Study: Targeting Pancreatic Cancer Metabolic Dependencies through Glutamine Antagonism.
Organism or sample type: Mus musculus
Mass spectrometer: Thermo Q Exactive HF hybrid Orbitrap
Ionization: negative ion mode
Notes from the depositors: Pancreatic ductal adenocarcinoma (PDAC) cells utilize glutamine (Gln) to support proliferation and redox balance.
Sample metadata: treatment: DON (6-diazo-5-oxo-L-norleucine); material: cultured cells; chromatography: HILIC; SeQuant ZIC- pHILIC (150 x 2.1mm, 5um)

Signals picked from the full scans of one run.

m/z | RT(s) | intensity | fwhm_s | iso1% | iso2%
156.9427 | 1655 | 2.8e4 | 186 | - | -
94.9961 | 1657 | 9.8e4 | 7 | - | -
172.9979 | 1658 | 4.2e4 | 18 | - | -
94.9626 | 1662 | 1.1e5 | 18 | - | -
91.0051 | 1662 | 5.2e4 | 19 | - | -
172.9155 | 1662 | 4.0e4 | 19 | - | -
91.0365 | 1666 | 5.6e4 | 17 | - | -
166.0918 | 1666 | 3.2e4 | 19 | - | -
122.0076 | 1666 | 2.8e4 | 10 | - | -
172.9161 | 1674 | 4.0e4 | 25 | - | -
166.0148 | 1674 | 3.0e4 | 17 | - | -
128.0350 | 1675 | 2.8e4 | 36 | - | -
94.9626 | 1679 | 1.1e5 | 10 | - | -
91.0365 | 1680 | 5.5e4 | 11 | - | -
165.0187 | 1680 | 5.0e4 | 35 | - | -
172.9977 | 1680 | 4.1e4 | 11 | - | -
91.0048 | 1682 | 4.6e4 | 12 | - | -
94.9966 | 1685 | 1.0e5 | 17 | - | -
125.8987 | 1685 | 8.1e4 | 18 | - | -
178.9331 | 1685 | 2.8e4 | 29 | - | -
155.9462 | 1687 | 3.1e4 | 58 | - | -
94.9962 | 1689 | 1.1e5 | 28 | - | -
93.0177 | 1689 | 5.5e4 | 134 | - | -
139.0059 | 1690 | 9.9e4 | 25 | - | -
172.9985 | 1690 | 4.2e4 | 14 | - | -
166.0924 | 1690 | 3.1e4 | 14 | - | -
76.9810 | 1690 | 2.8e4 | 24 | - | -
91.0049 | 1693 | 5.1e4 | 6 | - | -
172.9149 | 1693 | 3.7e4 | 11 | - | -
122.0061 | 1694 | 2.9e4 | 6 | - | -
122.0071 | 1699 | 2.7e4 | 8 | - | -
155.9460 | 1701 | 3.2e4 | 21 | - | -
154.9592 | 1703 | 2.7e4 | 30 | - | -
168.0496 | 1705 | 3.0e4 | 40 | - | -
94.9624 | 1707 | 7.2e4 | 7 | - | -
91.0368 | 1707 | 5.6e4 | 29 | - | -
172.9985 | 1707 | 3.8e4 | 11 | - | -
166.0924 | 1707 | 3.1e4 | 11 | - | -
178.9332 | 1707 | 3.0e4 | 18 | - | -
122.0073 | 1708 | 2.9e4 | 12 | - | -
